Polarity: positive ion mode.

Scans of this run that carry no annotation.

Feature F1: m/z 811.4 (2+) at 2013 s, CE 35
    665.9/6
    666.6/7
    679.8/24
    680.5/29
    722.7/14
    727.9/5
    736.6/100
    737.5/12
    788.2/15
    789.0/5
    793.2/6
    794.1/6
    1065.5/6
    1066.6/4
    1164.6/13
    1165.6/11
    1221.6/7
    1222.7/5

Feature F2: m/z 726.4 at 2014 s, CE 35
    284.2/8
    369.7/8
    411.9/9
    465.2/14
    503.9/12
    591.1/11
    607.2/13
    608.4/30
    609.3/100
    611.6/17
    666.2/10
    679.9/17
    685.2/13
    698.7/15
    703.3/7
    705.9/7
    706.8/12
    708.0/8

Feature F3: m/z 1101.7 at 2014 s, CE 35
    339.2/6
    485.3/18
    486.3/9
    607.2/8
    647.4/24
    665.3/100
    891.4/5
    892.4/7
    970.4/6
    988.4/5
    1043.5/20
    1083.5/31

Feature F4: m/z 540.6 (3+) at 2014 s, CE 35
    246.4/8
    248.3/20
    289.0/34
    299.3/13
    368.1/14
    379.8/29
    389.0/8
    414.7/62
    428.9/10
    453.5/29
    456.6/39
    469.0/30
    499.2/8
    505.9/22
    522.1/13
    523.3/73
    629.0/40
    736.4/100

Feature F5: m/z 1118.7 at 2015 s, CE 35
    609.7/22
    794.4/100
    818.5/30
    902.4/18
    942.2/17
    956.3/78
    980.9/38
    1032.8/94
    1100.6/22

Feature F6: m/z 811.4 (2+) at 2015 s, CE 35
    666.1/14
    680.1/45
    680.9/8
    722.6/11
    736.6/100
    737.5/20
    788.2/20
    793.2/6
    801.8/6
    1065.5/8
    1066.6/4
    1164.5/17
    1165.6/10
    1166.6/5
    1221.6/6
    1222.6/5

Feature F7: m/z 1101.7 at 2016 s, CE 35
    339.2/5
    485.3/17
    486.2/9
    504.3/7
    607.3/10
    647.2/40
    665.3/100
    891.6/9
    892.4/7
    970.4/7
    1043.5/21
    1083.6/34

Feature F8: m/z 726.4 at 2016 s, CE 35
    274.4/9
    295.3/11
    333.1/13
    448.2/11
    502.1/12
    519.4/19
    523.7/9
    528.3/9
    580.2/25
    582.0/20
    608.3/100
    609.3/78
    610.5/28
    627.3/19
    636.1/8
    640.4/24
    645.8/8
    678.3/26

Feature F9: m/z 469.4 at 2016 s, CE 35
    199.0/11
    296.2/9
    311.6/14
    334.5/9
    335.4/16
    344.4/12
    356.7/14
    359.6/17
    371.1/8
    395.0/15
    423.3/15
    424.5/11
    425.4/11
    426.7/15
    449.0/10
    451.2/100
    453.0/9
    454.9/22

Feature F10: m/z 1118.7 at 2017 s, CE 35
    330.6/15
    673.4/17
    707.5/6
    785.2/18
    794.5/70
    818.0/12
    850.5/10
    860.0/11
    887.4/11
    920.5/16
    923.3/12
    956.5/100
    1082.3/22
    1100.3/5

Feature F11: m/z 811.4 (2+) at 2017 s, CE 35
    666.1/12
    679.8/22
    680.5/34
    722.6/11
    727.8/4
    736.6/100
    737.5/19
    787.9/10
    788.7/12
    793.2/6
    794.0/6
    1065.5/7
    1164.5/16
    1165.6/9
    1221.6/7
    1222.5/5

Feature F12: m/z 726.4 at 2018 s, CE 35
    467.2/6
    474.9/9
    581.1/10
    584.5/15
    605.8/8
    608.5/26
    609.3/100
    613.4/7
    628.7/5
    646.5/4
    681.2/6
    694.3/14
    703.4/13
    707.3/18
    708.0/9

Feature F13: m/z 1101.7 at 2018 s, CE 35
    339.1/6
    485.2/19
    486.3/7
    607.3/9
    632.3/4
    647.3/32
    665.2/100
    891.5/10
    1043.3/21
    1083.6/29

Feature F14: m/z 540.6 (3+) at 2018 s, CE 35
    227.3/31
    229.2/22
    265.4/74
    300.2/29
    368.4/70
    388.3/18
    414.0/30
    421.4/50
    440.2/39
    476.1/42
    481.2/20
    482.2/33
    488.3/23
    506.5/17
    509.2/32
    520.0/28
    522.6/100
    525.7/47

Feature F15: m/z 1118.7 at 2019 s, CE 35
    338.9/6
    486.7/4
    779.3/10
    794.6/50
    860.0/9
    956.4/100
    1005.3/7

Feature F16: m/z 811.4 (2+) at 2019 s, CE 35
    666.4/14
    680.1/50
    680.9/11
    722.4/8
    723.1/9
    728.1/6
    736.7/100
    737.5/20
    788.2/20
    789.1/6
    793.7/10
    1065.5/6
    1066.5/5
    1164.6/15
    1165.6/13
    1166.6/5
    1221.6/6
    1222.6/6

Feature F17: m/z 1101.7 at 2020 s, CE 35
    339.2/6
    485.3/20
    486.3/7
    504.4/5
    607.3/6
    647.4/29
    665.2/100
    745.2/5
    891.5/9
    970.5/5
    1043.5/18
    1083.6/26

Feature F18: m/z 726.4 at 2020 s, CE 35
    385.2/5
    436.3/4
    437.3/4
    500.4/8
    521.0/9
    580.1/5
    609.3/100
    628.4/5
    647.1/7
    680.3/5

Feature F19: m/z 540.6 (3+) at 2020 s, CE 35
    227.2/16
    242.1/15
    299.1/19
    308.8/14
    310.3/33
    327.4/16
    365.3/18
    375.3/41
    395.2/19
    467.5/14
    474.8/54
    480.7/48
    495.9/17
    509.2/19
    522.8/100
    533.2/24
    679.8/36
    794.6/24

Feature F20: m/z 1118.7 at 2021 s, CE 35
    530.1/18
    532.1/35
    664.5/18
    667.9/11
    671.2/28
    687.3/33
    705.4/9
    779.4/9
    794.3/100
    818.4/41
    872.1/34
    938.2/10
    956.0/51
    956.7/63
    998.3/9
    1074.6/44
    1082.1/20
    1084.4/10

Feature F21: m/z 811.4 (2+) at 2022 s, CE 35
    666.1/16
    679.9/30
    680.5/51
    722.7/17
    728.0/12
    736.3/68
    737.0/100
    788.0/19
    788.7/12
    793.2/8
    794.1/10
    801.7/6
    1065.5/11
    1066.5/6
    1164.6/23
    1165.6/18
    1221.6/8
    1222.6/9

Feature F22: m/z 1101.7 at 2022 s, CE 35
    339.2/4
    485.3/15
    486.2/7
    607.3/7
    647.3/32
    665.3/100
    891.4/5
    892.4/6
    970.4/6
    988.6/5
    1043.4/16
    1083.7/24

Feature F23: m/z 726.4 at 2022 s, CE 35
    326.2/15
    365.4/7
    366.0/17
    509.0/10
    533.4/11
    572.7/12
    608.5/100
    609.3/98
    627.3/15
    628.6/26
    650.1/16
    679.3/33
    681.3/25
    683.0/26
    685.6/21
    703.3/11
    707.6/56
    708.3/51

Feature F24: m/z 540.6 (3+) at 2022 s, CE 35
    287.0/17
    289.2/23
    294.2/31
    375.1/30
    382.1/23
    404.0/18
    410.7/25
    449.4/40
    450.8/19
    456.0/33
    491.5/52
    498.1/100
    504.1/36
    522.2/12
    523.7/29
    525.9/97
    736.4/23
    994.7/19

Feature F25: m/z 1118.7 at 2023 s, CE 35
    580.0/23
    759.7/20
    794.6/34
    805.1/21
    817.1/34
    860.9/29
    884.4/44
    956.4/70
    1031.6/16
    1075.2/20
    1082.5/58
    1100.5/100

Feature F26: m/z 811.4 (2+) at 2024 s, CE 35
    665.8/5
    666.5/10
    679.8/24
    680.6/37
    722.7/12
    728.1/5
    736.6/100
    737.4/20
    788.2/18
    789.0/5
    793.4/7
    801.8/5
    1065.4/8
    1066.5/5
    1164.6/15
    1165.6/11
    1221.6/8
    1222.6/5

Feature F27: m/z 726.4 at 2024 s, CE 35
    265.1/10
    313.6/6
    395.5/11
    459.7/8
    489.7/6
    608.6/55
    609.3/100
    612.5/14
    627.2/9
    646.2/16
    654.5/9
    668.6/7
    685.5/14
    688.0/7
    698.4/12
    707.3/18
    708.2/40
    710.3/18

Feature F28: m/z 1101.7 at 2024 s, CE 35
    339.2/4
    485.2/17
    486.3/7
    607.3/7
    647.2/32
    665.2/100
    891.4/8
    892.3/8
    970.6/4
    988.4/5
    1043.4/20
    1083.6/30

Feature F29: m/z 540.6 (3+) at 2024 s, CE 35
    236.0/18
    273.3/6
    283.1/8
    284.9/4
    320.5/11
    332.4/8
    404.9/29
    413.5/15
    444.5/9
    454.4/16
    463.4/8
    497.8/4
    523.1/21
    525.6/18
    679.9/15
    736.5/100

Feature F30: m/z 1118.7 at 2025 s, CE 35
    486.1/51
    682.6/29
    713.8/57
    794.3/75
    795.5/100
    920.6/24
    956.4/61
    1005.3/42
    1073.6/15
    1100.8/30

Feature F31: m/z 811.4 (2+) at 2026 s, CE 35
    665.8/6
    666.6/9
    680.1/44
    681.0/9
    722.7/13
    736.7/100
    737.5/15
    788.2/17
    789.0/5
    793.2/5
    794.0/5
    801.7/4
    994.4/4
    1065.4/7
    1164.5/13
    1165.5/12
    1221.7/7
    1222.6/4

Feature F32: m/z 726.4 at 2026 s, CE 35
    299.2/5
    359.1/11
    415.2/5
    434.0/6
    456.4/6
    458.5/7
    523.5/12
    552.5/6
    600.0/4
    608.2/37
    609.4/100
    627.3/12
    648.1/10
    655.5/13
    670.4/6
    683.7/5
    693.3/6
    709.4/12

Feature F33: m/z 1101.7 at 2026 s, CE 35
    339.1/6
    391.3/5
    485.3/19
    486.3/7
    607.2/10
    647.2/32
    665.3/100
    745.4/4
    891.4/9
    892.4/8
    970.4/5
    988.4/5
    1043.4/17
    1083.6/25

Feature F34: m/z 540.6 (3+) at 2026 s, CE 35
    327.3/33
    332.4/10
    353.1/12
    388.6/19
    389.3/23
    393.4/18
    409.8/34
    422.9/9
    449.6/20
    510.2/22
    523.0/69
    524.1/11
    574.1/4
    714.8/31
    736.2/100
    864.3/5

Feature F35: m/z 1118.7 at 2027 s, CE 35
    487.2/85
    665.0/63
    776.6/35
    877.5/77
    956.5/100
    986.5/84
    1028.2/58
    1101.0/79

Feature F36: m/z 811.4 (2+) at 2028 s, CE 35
    666.2/18
    680.2/59
    681.0/16
    722.7/12
    727.7/4
    736.3/44
    737.1/100
    788.2/20
    788.9/4
    793.4/11
    994.4/5
    1065.5/7
    1066.6/6
    1164.5/15
    1165.6/15
    1166.6/5
    1221.6/6
    1222.6/7

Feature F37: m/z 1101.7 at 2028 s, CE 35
    339.3/5
    485.3/16
    486.3/6
    536.2/5
    607.2/11
    647.3/31
    665.3/100
    891.3/8
    892.4/7
    970.6/5
    1043.6/16
    1083.6/28

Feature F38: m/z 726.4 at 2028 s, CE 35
    383.8/11
    386.0/14
    418.1/17
    465.2/42
    563.8/19
    607.2/10
    608.2/11
    609.3/100
    614.8/12
    628.2/39
    643.6/20
    644.5/29
    662.5/25
    685.4/13
    690.5/11
    698.0/16
    708.3/82
    709.7/21

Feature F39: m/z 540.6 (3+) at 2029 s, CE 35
    285.8/16
    288.7/44
    313.2/32
    338.5/15
    424.3/37
    443.4/51
    446.5/100
    480.9/24
    494.4/19
    495.6/24
    497.2/31
    509.5/30
    511.0/16
    523.1/37
    736.5/64
    737.1/28
    786.4/14
    872.4/31

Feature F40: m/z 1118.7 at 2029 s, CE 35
    378.4/22
    501.4/6
    682.5/20
    756.6/50
    897.5/39
    956.5/14
    957.4/42
    961.8/100

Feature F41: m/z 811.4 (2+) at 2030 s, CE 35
    665.8/4
    666.6/9
    680.1/50
    681.0/7
    722.6/10
    723.6/5
    736.7/100
    737.5/17
    788.2/20
    793.2/7
    801.7/4
    1065.5/8
    1066.6/4
    1164.5/14
    1165.6/12
    1166.7/5
    1221.6/6
    1222.6/6

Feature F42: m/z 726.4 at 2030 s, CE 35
    384.0/7
    467.2/7
    478.7/12
    484.5/17
    608.5/61
    609.4/100
    613.6/16
    614.3/14
    627.5/7
    652.5/9
    655.6/12
    683.9/13
    703.3/12
    708.7/10

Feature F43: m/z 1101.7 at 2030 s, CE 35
    339.2/6
    485.2/15
    486.2/9
    504.3/4
    607.3/9
    632.4/4
    647.3/27
    665.3/100
    891.4/7
    892.4/6
    970.6/6
    1043.4/18
    1073.3/4
    1083.6/30

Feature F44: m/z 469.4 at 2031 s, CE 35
    215.5/26
    231.2/11
    277.3/22
    297.2/17
    311.3/12
    315.1/23
    318.3/17
    335.5/10
    348.5/14
    357.3/14
    388.4/10
    391.5/9
    400.2/28
    409.2/19
    414.7/12
    428.0/19
    433.3/9
    451.1/100

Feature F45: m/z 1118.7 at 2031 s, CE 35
    381.0/18
    633.9/31
    760.3/39
    776.8/20
    795.4/31
    873.5/10
    894.8/26
    920.6/43
    931.1/55
    956.1/21
    1012.8/12
    1059.1/100

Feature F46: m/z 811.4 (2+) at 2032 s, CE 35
    666.2/14
    679.8/22
    680.5/34
    722.7/10
    736.6/100
    737.4/19
    787.9/8
    788.6/11
    793.2/7
    794.0/5
    801.9/5
    1065.4/6
    1066.5/5
    1164.6/12
    1165.6/11
    1166.6/5
    1221.6/7
    1222.6/7

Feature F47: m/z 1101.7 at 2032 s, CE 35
    339.2/5
    485.4/20
    486.3/7
    607.3/8
    647.2/23
    665.2/100
    745.3/5
    891.4/6
    892.5/5
    970.6/5
    1043.4/18
    1083.7/26

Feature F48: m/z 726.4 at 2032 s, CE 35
    263.4/17
    296.4/7
    362.3/9
    408.1/7
    498.8/5
    546.2/5
    595.5/12
    609.1/100
    609.7/10
    614.4/6
    620.0/17
    657.0/5
    679.4/9
    685.3/16
    707.5/6
    708.2/27
    708.8/23
    726.1/15

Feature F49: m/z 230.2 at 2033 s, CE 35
    212.2/100

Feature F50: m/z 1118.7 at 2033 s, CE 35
    485.2/66
    486.1/60
    648.2/31
    655.4/59
    709.9/100
    971.5/52
    1100.8/55

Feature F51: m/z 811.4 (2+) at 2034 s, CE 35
    666.2/14
    667.1/5
    680.2/51
    681.2/8
    723.0/11
    728.0/6
    736.7/100
    737.6/32
    788.2/20
    789.0/6
    793.8/9
    1065.5/5
    1066.5/7
    1164.6/11
    1165.6/14
    1166.6/5
    1221.7/6
    1222.7/6

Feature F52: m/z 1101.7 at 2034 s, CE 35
    339.3/5
    485.3/20
    486.3/6
    504.3/5
    607.3/10
    647.4/29
    665.2/100
    891.3/6
    892.4/6
    970.4/6
    988.5/4
    1043.4/18
    1083.6/29

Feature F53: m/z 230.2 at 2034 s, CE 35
    212.3/100

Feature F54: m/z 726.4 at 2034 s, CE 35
    331.0/7
    383.3/7
    471.1/5
    539.7/11
    563.2/15
    585.4/6
    608.4/50
    609.3/100
    613.6/7
    627.7/6
    629.8/13
    649.2/5
    662.1/15
    665.5/30
    668.4/6
    679.0/11
    708.2/37
    709.6/6

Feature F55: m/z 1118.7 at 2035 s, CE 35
    473.0/8
    794.1/13
    794.8/58
    803.3/13
    810.4/54
    840.5/42
    894.4/40
    908.4/78
    1043.9/100
    1060.3/42

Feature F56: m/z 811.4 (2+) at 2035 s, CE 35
    666.4/12
    680.2/41
    680.9/11
    722.8/13
    736.8/100
    737.6/22
    788.2/15
    789.0/6
    793.2/6
    794.2/6
    1065.6/5
    1066.6/6
    1164.5/9
    1165.5/17
    1221.6/5
    1222.6/8

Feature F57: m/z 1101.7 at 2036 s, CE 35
    339.2/5
    485.3/21
    486.3/8
    504.3/5
    607.2/9
    647.3/32
    665.3/100
    745.3/4
    891.4/8
    892.4/6
    970.5/5
    1043.6/12
    1083.6/26

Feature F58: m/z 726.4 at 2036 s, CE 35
    275.3/7
    298.0/8
    501.5/8
    514.0/16
    546.3/10
    569.3/30
    570.1/7
    607.3/44
    609.3/100
    633.3/13
    651.5/23
    663.1/13
    680.1/10
    681.3/7
    693.8/11
    703.8/10
    707.4/17
    708.1/20

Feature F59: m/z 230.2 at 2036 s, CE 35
    212.3/100

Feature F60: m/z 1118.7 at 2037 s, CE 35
    472.5/71
    502.2/100
    795.8/31
    947.6/34
    964.3/71
    987.1/76
